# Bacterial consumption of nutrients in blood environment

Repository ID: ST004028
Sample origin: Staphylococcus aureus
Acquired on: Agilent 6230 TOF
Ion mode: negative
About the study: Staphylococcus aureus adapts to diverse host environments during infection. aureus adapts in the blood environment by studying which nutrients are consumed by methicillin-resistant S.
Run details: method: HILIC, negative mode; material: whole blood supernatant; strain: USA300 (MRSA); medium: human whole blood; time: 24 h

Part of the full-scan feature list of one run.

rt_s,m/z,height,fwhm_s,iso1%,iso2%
57,603.425,4.6e4,6,-,-
57,204.790,4.1e4,14,-,-
57,585.421,3.9e4,6,-,-
58,80.916,1.5e6,15,-,-
58,78.918,1.5e6,16,-,-
58,595.491,6.5e5,6,39,13
58,593.475,5.8e5,6,40,-
58,124.923,4.5e5,6,-,-
58,126.921,4.4e5,6,-,-
58,539.429,4.1e5,6,35,-
58,537.413,3.1e5,5,36,-
58,591.459,2.2e5,4,39,-
58,465.355,2.1e5,5,-,-
58,547.293,2.0e5,5,-,-
58,545.280,2.0e5,5,33,-
58,463.341,1.9e5,4,29,-
58,447.343,1.9e5,5,30,-
58,575.453,1.8e5,5,-,-
58,467.368,1.6e5,4,27,-
58,445.329,1.5e5,3,32,-
58,617.340,1.5e5,6,33,-
58,567.459,1.4e5,4,37,-
58,503.342,1.4e5,5,-,-
58,577.478,1.3e5,7,39,-
58,543.272,1.3e5,6,31,-
58,631.449,1.1e5,7,-,-
58,491.359,1.1e5,3,-,-
58,493.379,1.0e5,3,-,-
58,449.354,9.6e4,3,-,-
58,499.322,9.5e4,6,34,-
58,591.322,9.4e4,4,-,-
58,563.291,9.3e4,6,33,-
58,254.979,9.2e4,14,-,-
58,531.371,9.2e4,5,33,-
58,489.338,8.8e4,3,-,-
58,439.340,8.5e4,6,-,-
58,565.438,7.9e4,4,-,-
58,549.444,7.8e4,5,37,-
58,593.328,7.8e4,6,-,-
58,427.259,7.6e4,7,-,-
58,561.283,7.4e4,4,-,-
58,565.298,7.3e4,5,33,-
58,437.326,7.3e4,5,-,-
58,637.383,7.0e4,7,44,92
58,533.379,6.5e4,5,-,-
58,659.410,6.5e4,7,37,-
58,471.207,6.3e4,5,-,-
58,541.264,6.3e4,6,-,-
58,589.311,6.0e4,6,36,-
58,238.885,5.8e4,6,-,-
58,613.437,5.6e4,5,-,-
58,423.329,5.5e4,4,-,-
58,425.350,5.4e4,5,-,-
58,547.425,5.4e4,6,-,-
58,615.329,5.3e4,4,-,-
58,459.322,5.1e4,6,-,-
58,569.291,5.0e4,6,-,-
58,523.427,4.9e4,5,-,-
58,579.489,4.9e4,7,-,-
58,577.395,4.9e4,6,-,-
58,545.411,4.8e4,6,-,-
58,563.424,4.7e4,5,-,-
58,520.367,4.6e4,4,-,-
58,236.887,4.6e4,6,-,-
58,471.311,4.5e4,4,-,-
58,270.047,4.5e4,6,-,-
58,617.459,4.4e4,4,-,-
58,194.934,4.2e4,8,-,-
58,192.938,4.0e4,6,-,-
58,635.383,3.9e4,7,-,-
58,587.429,3.8e4,7,-,-
58,561.411,3.8e4,4,-,-
58,462.336,3.5e4,5,-,-
59,277.143,1.6e6,4,19,-
59,302.012,1.3e6,7,18,7
59,355.203,9.2e5,5,-,-
59,399.154,3.9e5,4,25,99
59,311.168,3.9e5,13,21,-
59,357.203,3.6e5,4,-,-
59,325.183,3.3e5,12,22,-
59,319.226,2.3e5,4,-,-
59,335.232,2.1e5,5,20,-
59,379.198,1.7e5,4,-,-
59,297.152,1.6e5,13,22,-
59,339.202,1.5e5,9,24,-
59,381.206,1.4e5,4,-,-
59,271.225,1.3e5,4,-,-
59,401.237,1.1e5,3,-,-
59,210.930,8.9e4,4,-,-
59,425.161,8.4e4,4,-,-
59,555.292,6.3e4,6,-,-
59,423.161,6.1e4,5,-,-
59,254.068,5.1e4,10,-,-
59,551.459,4.8e4,7,-,-
59,212.926,4.5e4,7,-,-
60,173.007,1.4e7,8,8,2
60,129.019,1.1e6,8,6,-
60,373.101,5.8e5,4,19,97
60,85.029,5.4e5,8,5,-
60,293.174,3.9e5,5,-,-
60,307.202,2.0e5,5,20,-
60,111.007,1.4e5,8,-,-
60,160.840,7.1e4,13,-,-
60,285.126,6.9e4,9,-,-
60,258.019,3.4e4,7,-,-
61,329.151,2.1e6,4,21,35
61,115.001,1.6e5,8,-,-
61,253.142,1.0e5,6,-,-
61,277.033,8.5e4,4,-,-
61,162.837,6.5e4,12,-,-
61,246.044,3.9e4,10,-,-
62,258.096,1.2e5,4,-,-
62,163.038,1.0e5,4,-,-
62,237.984,9.3e4,25,-,-
62,179.034,3.6e4,6,-,-
63,157.049,4.7e5,5,-,-
63,240.042,2.3e5,4,-,-
63,204.063,1.6e5,4,-,-
63,262.039,8.1e4,5,-,-
63,189.072,8.1e4,4,-,-
63,124.982,5.9e4,4,-,-
63,178.815,5.2e4,11,-,-
63,579.315,4.6e4,4,-,-
63,280.060,4.5e4,4,-,-
63,195.072,4.5e4,5,-,-
63,288.107,3.9e4,9,-,-
63,133.951,3.7e4,25,-,-
63,218.041,3.6e4,6,-,-
63,159.100,3.5e4,3,-,-
63,264.056,3.5e4,4,-,-
64,165.052,1.2e6,4,10,59
64,201.031,1.0e6,4,-,-
64,217.026,2.6e5,7,-,-
64,263.037,1.5e5,4,-,-
64,457.235,1.4e5,6,28,-
64,219.020,9.9e4,5,-,-
64,257.938,5.1e4,35,-,-
64,385.218,4.9e4,6,-,-
64,435.248,4.7e4,6,-,-
65,175.059,1.4e6,4,-,-
65,131.070,7.6e5,4,8,-
65,315.119,5.9e5,4,17,-
65,181.049,3.1e5,6,-,-
65,145.013,3.0e5,5,-,-
65,503.134,2.1e5,4,-,-
65,433.233,1.3e5,6,25,-
65,229.052,1.1e5,5,-,-
65,395.047,1.1e5,4,-,-
65,397.045,1.0e5,4,-,-
65,216.051,9.8e4,4,-,-
65,409.233,4.5e4,6,-,-
65,182.048,4.0e4,4,-,-
66,117.054,7.3e5,4,6,-
66,103.003,6.9e5,5,4,-
66,153.030,4.9e5,4,7,-
66,140.995,4.4e5,8,4,36
66,117.018,3.2e5,5,5,-
66,105.018,2.7e5,12,-,-
66,87.008,2.7e5,8,4,-
66,188.997,2.5e5,7,-,-
66,149.026,1.8e5,3,-,-
66,185.002,1.6e5,5,-,-
66,205.033,1.5e5,6,-,-
66,59.014,1.5e5,5,-,-
66,215.037,7.5e4,6,-,-
66,207.016,6.3e4,5,-,-
66,320.065,4.2e4,11,-,-
67,379.033,7.4e5,4,-,-
67,405.028,1.9e5,3,-,-
67,1108.009,9.1e4,6,31,-
67,242.052,7.8e4,6,-,-
67,349.060,5.0e4,4,-,-
67,206.078,4.3e4,5,-,-
68,191.018,8.5e6,5,7,2
68,161.044,3.4e5,7,-,-
68,448.305,5.9e4,5,-,-
68,484.281,4.0e4,6,-,-
69,147.029,9.2e5,7,6,-
69,241.011,1.6e5,7,-,-
69,226.031,1.2e5,6,-,-
69,133.007,1.1e5,7,-,-
69,416.131,1.1e5,9,-,-
69,347.144,1.0e5,6,-,-
69,243.011,6.3e4,5,-,-
69,264.054,5.6e4,7,-,-
69,212.012,5.0e4,9,-,-
69,208.072,3.8e4,5,-,-
69,221.028,3.7e4,5,-,-
69,164.834,3.4e4,5,-,-
70,80.974,9.3e6,32,1,36
70,124.999,2.5e6,6,4,33
70,89.024,2.3e6,6,4,-
70,197.806,1.5e6,4,-,-
70,195.809,1.2e6,4,-,-
70,199.803,7.8e5,4,2,23
70,200.096,3.1e5,4,-,-
70,132.867,1.5e5,6,-,-
70,160.840,9.5e4,6,-,-
70,92.927,9.3e4,5,-,-
70,162.837,8.8e4,6,-,-
